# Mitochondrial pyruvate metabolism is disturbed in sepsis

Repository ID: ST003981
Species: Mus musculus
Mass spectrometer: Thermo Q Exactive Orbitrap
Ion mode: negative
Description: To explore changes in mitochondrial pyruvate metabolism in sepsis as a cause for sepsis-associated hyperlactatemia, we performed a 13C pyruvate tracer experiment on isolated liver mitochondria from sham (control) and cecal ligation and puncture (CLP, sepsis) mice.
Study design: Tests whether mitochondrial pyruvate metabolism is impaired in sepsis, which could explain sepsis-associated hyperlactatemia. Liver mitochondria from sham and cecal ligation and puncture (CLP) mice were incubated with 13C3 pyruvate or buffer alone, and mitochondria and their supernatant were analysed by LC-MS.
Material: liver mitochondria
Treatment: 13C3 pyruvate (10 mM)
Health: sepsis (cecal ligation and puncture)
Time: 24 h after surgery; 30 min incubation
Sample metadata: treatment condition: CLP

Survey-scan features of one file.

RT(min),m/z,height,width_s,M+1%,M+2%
8.88,113.024,2.4e6,10,-,-
8.88,194.095,1.6e6,10,-,-
8.88,298.141,1.4e6,8,15,30
8.88,321.230,1.0e6,10,19,35
8.88,118.970,8.6e5,8,-,-
8.88,214.924,7.9e5,7,-,-
8.88,310.105,6.4e5,9,-,-
8.89,293.931,1.6e6,36,-,-
8.89,125.892,5.2e5,20,-,-
8.90,116.972,2.7e6,9,-,-
8.90,210.090,1.1e6,12,-,-
8.90,196.092,5.1e5,11,-,-
8.90,295.928,5.0e5,33,-,-
8.90,292.095,4.9e5,10,-,-
8.91,160.999,7.0e5,8,-,-
8.92,72.993,1.5e6,81,-,-
8.92,195.934,3.1e5,35,-,-
8.94,346.294,7.1e5,10,-,-
8.95,140.918,6.8e5,23,-,-
8.95,146.983,3.7e5,20,-,-
8.96,122.907,1.0e6,27,-,-
8.96,338.141,7.4e5,67,-,-
8.96,154.996,5.7e5,68,-,-
8.96,205.963,1.4e6,13,-,-
8.96,213.908,6.5e5,25,-,-
8.96,90.924,3.1e5,20,-,-
8.97,233.994,4.3e5,42,-,-
8.98,213.078,4.4e5,6,-,-
8.98,263.968,4.3e5,63,-,-
8.99,92.035,4.3e5,17,-,-
9.00,204.965,1.4e6,14,-,-
9.00,206.960,5.6e5,14,-,-
9.01,215.053,8.5e5,16,-,-
9.01,187.022,4.7e5,16,-,-
9.03,174.002,5.1e5,16,-,-
9.04,185.012,5.7e5,13,-,-
9.04,256.118,5.4e5,71,-,-
9.05,253.030,4.4e5,14,-,-
9.06,171.028,4.4e6,16,-,-
9.06,139.081,3.1e6,12,-,-
9.06,128.035,2.8e6,73,-,-
9.06,146.046,1.9e6,117,-,-
9.06,199.022,1.1e6,22,-,-
9.06,201.038,9.3e5,23,-,-
9.06,169.051,7.0e5,17,-,-
9.06,188.129,4.6e5,147,-,-
9.06,173.104,4.0e5,72,-,-
9.06,247.013,3.6e5,14,-,-
9.07,155.035,3.5e5,79,-,-
9.09,78.959,1.4e6,73,-,-
9.09,213.078,4.8e5,13,-,-
9.10,132.030,4.1e5,102,-,-
9.13,229.069,3.6e5,28,-,-
9.15,112.004,4.0e5,34,-,-
9.18,141.019,4.6e5,5,-,-
9.19,99.009,1.9e6,95,-,-
9.19,232.118,3.6e5,73,-,-
9.19,118.933,3.4e5,73,-,-
9.21,199.028,4.6e5,69,-,-
9.22,174.020,5.0e5,213,-,-
9.22,264.108,3.2e5,15,-,-
9.23,401.129,1.1e6,68,-,-
9.23,345.274,6.7e5,65,-,-
9.23,239.871,5.1e5,66,-,-
9.23,267.045,4.8e5,64,-,-
9.25,300.126,2.7e6,68,-,-
9.25,186.046,4.0e5,65,-,-
9.25,155.035,3.3e5,5,-,-
9.27,162.020,1.1e6,248,-,-
9.27,213.078,4.6e5,5,-,-
9.31,96.970,7.5e6,77,-,-
9.31,143.021,4.3e5,69,-,-
9.31,155.035,3.3e5,4,-,-
9.32,199.059,6.6e5,53,-,-
9.32,127.015,4.9e5,145,-,-
9.34,174.113,1.7e6,200,-,-
9.34,164.895,7.9e5,80,-,-
9.34,195.051,3.2e5,60,-,-
9.36,178.973,1.3e6,62,-,-
9.36,242.872,5.1e5,68,-,-
9.36,120.038,4.1e5,171,-,-
9.37,161.046,7.7e6,43,-,-
9.37,157.012,1.5e6,64,-,-
9.37,136.040,1.0e6,483,-,-
9.37,137.024,9.2e5,220,-,-
9.37,100.004,6.8e5,247,-,-
9.37,305.022,6.8e5,63,-,-
9.37,183.066,5.1e5,26,-,-
9.37,171.020,3.6e5,163,-,-
9.41,164.072,4.1e5,73,-,-
9.42,302.232,1.8e6,72,-,-
9.46,220.898,4.5e5,70,-,-
9.48,130.944,8.7e6,37,-,-
9.48,94.981,3.9e6,68,-,-
9.48,108.996,9.5e5,67,-,-
9.48,146.966,4.0e5,10,-,-
9.48,155.035,3.7e5,6,-,-
9.49,139.038,9.6e5,53,-,-
9.49,147.030,5.2e5,94,-,-
9.49,156.999,4.8e5,68,-,-
9.49,118.059,3.6e5,57,-,-
9.50,234.872,7.6e5,66,-,-
9.51,173.045,4.7e5,71,-,-
9.52,149.024,4.4e5,233,-,-
9.53,203.904,3.6e5,71,-,-
9.56,127.997,3.3e5,70,-,-
9.58,183.066,5.2e5,6,-,-
9.60,159.894,1.3e6,80,-,-
9.60,240.870,1.2e6,69,-,-
9.60,156.895,1.1e6,77,-,-
9.60,169.062,1.0e6,198,-,-
9.60,201.904,6.1e5,66,-,-
9.61,131.035,5.3e6,112,-,-
9.61,117.929,5.0e6,73,-,-
9.61,160.893,1.4e6,76,-,-
9.61,145.062,1.4e6,73,-,-
9.61,151.040,1.3e6,358,-,-
9.61,118.927,1.2e6,74,-,-
9.61,238.869,8.8e5,66,-,-
9.61,161.894,7.8e5,76,-,-
9.61,105.019,7.8e5,177,-,-
9.61,185.007,7.6e5,63,-,-
9.61,183.066,5.8e5,5,-,-
9.61,123.009,4.7e5,156,-,-
9.61,218.898,3.7e5,72,-,-
9.62,152.072,3.7e5,71,-,-
9.63,119.035,8.8e6,91,-,-
9.63,147.030,6.3e5,21,-,-
9.63,206.906,3.9e5,73,-,-
9.63,76.012,3.8e5,69,-,-
9.63,155.035,3.4e5,5,-,-
9.64,274.129,8.0e5,68,-,-
9.64,227.148,5.7e5,165,-,-
9.64,146.966,4.7e5,7,-,-
9.67,136.991,3.1e5,68,-,-
9.69,202.903,7.2e5,71,-,-
9.69,200.903,3.4e5,79,-,-
9.71,155.035,3.3e5,5,-,-
9.72,198.077,4.6e5,73,-,-
9.73,236.870,4.4e5,68,-,-
9.74,173.093,3.3e5,76,-,-
9.75,113.024,2.9e6,91,-,-
9.75,237.871,7.7e5,69,-,-
9.75,183.027,7.4e5,61,-,-
9.75,167.035,4.8e5,63,-,-
9.75,154.947,4.0e5,54,-,-
9.75,116.931,3.2e5,13,-,-
9.77,251.014,6.6e5,51,-,-
9.77,230.176,3.9e5,54,-,-
9.78,169.017,7.7e5,70,-,-
9.78,303.236,3.2e5,69,-,-
9.83,201.957,3.9e5,84,-,-
9.84,172.958,2.0e6,62,-,-
9.84,162.893,1.9e6,79,-,-
9.84,198.905,5.8e5,70,-,-
9.85,122.025,6.4e6,131,7,-
9.85,185.043,5.3e6,66,-,-
9.85,169.012,5.2e6,57,5,-
9.85,143.991,2.0e6,56,-,-
9.85,111.009,1.6e6,287,-,-
9.85,197.006,1.4e6,37,-,-
9.85,213.038,1.4e6,59,-,-
9.85,110.025,6.7e5,79,-,-
9.85,349.196,3.5e5,42,-,-
9.85,269.087,3.5e5,69,-,-
9.86,130.051,6.3e5,267,-,-
9.87,144.967,5.1e5,50,-,-
9.87,92.975,4.2e5,131,-,-
9.87,232.978,3.7e5,55,-,-
9.88,182.996,4.3e5,54,-,-
9.91,161.046,7.6e6,29,-,-
9.91,171.986,1.4e6,36,-,-
9.91,171.030,1.2e6,72,-,-
9.91,204.904,9.6e5,76,-,-
9.91,146.966,7.9e5,16,-,-
9.91,98.025,6.9e5,212,-,-
9.91,324.176,4.1e5,50,-,-
9.91,186.150,3.8e5,69,-,-
9.91,119.947,3.4e5,49,-,-
9.93,158.893,7.5e5,77,-,-
9.95,176.909,6.4e5,283,-,-
9.96,88.012,1.0e6,60,-,-
9.97,147.030,5.6e5,23,-,-
9.97,139.040,5.4e5,143,-,-
9.97,184.007,4.6e5,168,-,-
9.98,133.992,4.4e5,16,-,-
10.00,164.002,8.4e5,13,-,-
10.01,254.024,1.0e6,14,-,-
10.01,282.019,3.2e5,11,-,-
10.02,170.043,6.2e5,15,-,-
10.02,149.975,3.9e5,39,-,-
10.03,186.001,4.4e5,18,-,-
10.04,200.017,5.6e6,14,4,-
10.04,216.048,2.1e6,14,-,-
10.04,183.066,5.8e5,59,-,-
10.05,147.978,1.1e6,37,-,-
10.05,188.017,1.1e6,33,-,-
10.05,195.066,6.2e5,206,-,-
10.05,377.227,5.9e5,14,-,-
10.05,313.024,4.5e5,13,-,-
10.06,248.007,4.6e5,33,-,-
10.06,202.032,3.7e5,18,-,-
10.08,352.206,1.1e6,32,16,-
10.08,266.978,9.1e5,31,-,-
10.09,232.030,4.7e5,35,-,-
10.11,265.980,1.3e6,31,-,-
10.12,349.232,8.0e5,32,-,-
10.13,89.016,7.1e6,7,-,-
10.13,285.029,1.0e6,32,-,-
10.13,432.134,5.3e5,31,-,-
10.14,365.154,5.6e5,32,-,-
10.14,205.959,3.9e5,33,-,-
10.14,347.143,3.6e5,31,-,-
10.15,325.187,3.4e5,28,-,-
10.15,379.234,3.2e5,21,-,-
10.16,186.007,2.4e6,31,-,-
10.16,349.159,5.2e5,33,-,-
10.16,267.975,5.0e5,32,-,-
10.16,167.035,4.4e5,27,-,-
10.17,219.000,7.8e5,24,-,-
10.18,297.982,7.1e5,22,-,-
10.19,296.984,9.4e5,23,-,-
10.19,381.240,7.6e5,21,-,-
10.19,205.031,6.5e5,25,-,-
10.20,432.269,5.4e5,21,-,-
10.20,263.035,3.5e5,25,-,-
10.22,364.242,6.5e5,20,-,-
10.22,327.989,6.3e5,20,-,-
10.22,203.023,3.3e5,7,-,-
10.23,380.237,5.7e6,22,-,-
10.23,316.033,2.6e6,24,-,-
10.23,279.012,3.2e5,22,-,-
10.23,187.996,8.5e5,30,-,-
10.23,328.987,7.5e5,18,-,-
10.24,204.967,3.8e5,21,-,-
10.25,199.055,7.6e5,14,-,-
10.26,161.046,7.0e6,9,-,-
10.26,122.045,1.7e6,20,-,-
10.26,181.045,1.3e6,18,-,-
10.26,134.895,5.1e5,28,-,-
10.26,298.980,4.3e5,22,-,-
10.27,108.029,4.9e6,17,-,-
10.28,202.023,2.5e6,25,-,-
10.29,235.908,4.0e5,22,-,-
10.29,428.238,3.3e5,23,-,-
10.30,270.081,6.8e5,31,-,-
10.30,252.071,5.3e5,28,-,-
10.32,146.966,1.4e6,44,-,-
10.33,189.944,3.8e5,20,-,-
10.35,203.022,3.4e5,21,-,-
10.38,249.144,6.0e5,28,-,-
10.39,265.139,1.2e6,31,-,-
10.41,209.977,7.8e5,34,-,-
10.41,144.027,4.0e5,29,-,-
10.42,90.010,3.5e5,10,-,-
10.43,90.022,5.2e5,16,-,-
10.43,213.078,5.1e5,67,-,-
10.47,138.067,3.1e5,13,-,-
10.48,161.046,7.7e6,14,-,-
10.48,200.017,6.7e6,14,-,-
10.48,174.996,4.4e6,37,-,-
10.48,113.024,2.6e6,4,-,-
10.48,170.043,6.3e5,14,-,-
10.48,158.006,5.2e5,36,-,-
10.48,173.909,4.9e5,246,-,-
10.48,147.030,4.9e5,7,-,-
10.48,313.024,4.2e5,13,-,-
10.48,223.061,4.1e5,202,-,-
10.49,181.051,4.5e5,182,-,-
10.50,119.025,5.0e5,255,-,-
10.50,163.004,4.9e5,23,-,-
10.50,421.235,4.3e5,14,-,-
10.50,138.020,3.9e5,408,-,-
10.51,216.048,1.9e6,14,-,-
10.52,147.030,4.7e5,2,-,-
10.52,214.032,3.5e5,15,-,-
10.53,99.009,1.8e6,290,-,-
10.54,90.021,8.0e5,8,-,-
10.58,158.893,5.5e5,4,-,-
10.58,282.019,3.2e5,14,-,-
10.59,119.035,7.9e6,38,-,-
10.59,122.025,5.6e6,150,-,-
10.59,139.040,5.4e5,105,-,-
10.59,147.030,5.0e5,19,-,-
10.65,317.975,5.1e5,35,-,-
10.65,271.940,3.2e5,31,-,-
10.66,158.893,6.0e5,4,-,-
10.66,213.078,5.3e5,16,-,-
10.66,234.872,4.8e5,84,-,-
10.66,345.274,3.2e5,100,-,-
10.66,175.910,3.2e5,144,-,-
10.68,238.869,5.8e5,90,-,-
10.71,161.046,8.4e6,32,-,-
10.71,131.035,4.9e6,36,-,-
10.71,133.051,4.4e6,193,-,-
10.71,94.981,3.2e6,314,-,-
10.71,210.090,7.7e5,47,-,-
10.71,171.030,6.5e5,85,-,-
10.71,157.012,6.4e5,70,-,-
10.71,155.002,9.7e6,32,-,-
10.71,117.056,7.8e6,34,-,-
10.71,169.012,5.9e6,60,-,-
10.71,185.043,3.8e6,53,-,-
10.71,171.986,2.0e6,39,-,-
10.71,143.991,1.8e6,47,-,-
10.71,201.025,1.7e6,57,-,-
10.71,161.914,1.6e6,54,-,-
10.71,223.020,1.5e6,239,-,-
10.71,213.038,1.4e6,39,-,-
10.71,240.870,8.7e5,82,-,-
10.71,169.051,7.7e5,99,-,-
10.71,237.871,6.3e5,73,-,-
10.71,158.893,6.0e5,3,-,-
10.71,183.066,5.7e5,6,-,-
10.71,171.028,5.7e5,51,-,-
10.71,185.007,5.3e5,36,-,-
10.71,178.973,5.0e5,72,-,-
10.71,174.908,4.3e5,278,-,-
10.71,199.022,4.1e5,52,-,-
10.71,242.872,3.8e5,54,-,-
10.71,346.294,3.6e5,62,-,-
10.71,236.870,3.5e5,77,-,-
10.71,239.871,3.4e5,64,-,-
10.72,302.232,1.3e6,124,-,-
10.72,199.059,5.9e5,58,-,-
10.73,127.001,2.4e6,301,-,-
10.73,139.038,7.3e5,43,-,-
10.74,234.134,1.9e6,113,-,-
10.74,156.999,3.4e5,245,-,-
10.75,401.129,6.4e5,106,-,-
10.75,144.967,4.1e5,49,-,-
10.77,183.066,4.7e5,3,-,-
10.79,86.061,7.6e5,93,-,-
10.79,213.078,5.3e5,9,-,-
10.79,196.092,3.2e5,78,-,-
10.80,118.059,5.1e5,56,-,-
10.82,194.095,9.9e5,76,-,-
10.82,87.010,3.4e5,8,-,-
10.83,154.996,4.1e5,64,-,-
10.84,156.991,4.7e5,114,-,-
10.84,124.984,4.0e5,40,-,-
10.84,240.124,3.6e5,36,-,-
10.86,155.035,5.4e5,14,-,-
10.90,147.030,6.0e5,16,-,-
10.91,170.015,3.2e5,53,-,-
10.92,213.078,5.6e5,8,-,-
10.93,232.118,3.4e5,226,-,-
10.94,169.051,6.3e5,5,-,-
10.95,197.006,2.2e6,44,-,-
10.95,182.996,5.7e5,53,-,-
10.97,251.014,6.5e5,54,-,-
10.98,158.893,5.8e5,4,-,-
10.98,186.150,4.0e5,82,-,-
10.99,170.910,4.3e5,248,-,-
10.99,418.225,3.8e5,50,-,-
11.00,88.004,6.8e5,93,-,-
11.02,213.078,6.9e5,4,-,-
11.02,158.893,5.0e5,5,-,-
11.02,262.129,3.3e5,59,-,-
11.03,155.002,9.3e6,5,-,-
11.03,119.035,7.4e6,10,-,-
11.03,156.001,5.5e5,236,-,-
11.03,240.124,3.3e5,6,-,-
11.06,117.056,7.4e6,50,-,-
11.06,205.071,1.4e6,88,-,-
11.11,213.078,6.4e5,6,-,-
11.12,155.035,5.8e5,9,-,-
11.12,158.893,4.7e5,2,-,-
11.14,119.035,7.3e6,81,-,-
11.16,240.124,4.0e5,7,-,-
11.17,183.066,5.6e5,280,-,-
11.19,390.230,1.2e6,143,-,-
11.20,158.893,5.2e5,5,-,-
11.22,240.124,3.7e5,6,-,-
11.24,158.893,4.6e5,10,-,-
11.25,161.046,8.4e6,7,-,-
11.25,155.035,6.9e5,3,-,-
11.25,147.030,5.9e5,10,-,-
11.31,155.035,6.2e5,3,-,-
11.32,159.122,4.4e5,305,-,-
11.33,240.124,3.9e5,6,-,-
11.36,205.091,1.3e6,36,17,-
11.36,155.035,6.3e5,6,-,-
11.46,147.030,4.7e5,11,-,-
11.48,188.093,2.2e6,209,-,-
11.48,167.091,3.4e5,497,-,-
11.49,161.046,8.5e6,8,-,-
11.50,147.030,4.2e5,3,-,-
11.53,158.046,1.1e6,91,-,-
11.54,147.030,4.5e5,3,-,-
11.55,166.087,3.4e6,1127,-,-
11.56,153.019,4.1e5,75,-,-
11.57,155.002,9.4e6,46,-,-
11.58,158.893,5.4e5,52,-,-
11.59,240.124,4.8e5,14,-,-
11.60,240.048,3.3e5,29,-,-
11.62,147.030,4.3e5,3,-,-
11.64,111.045,5.1e5,166,-,-
11.65,100.934,8.5e6,111,-,-
11.65,155.035,8.2e5,41,-,-
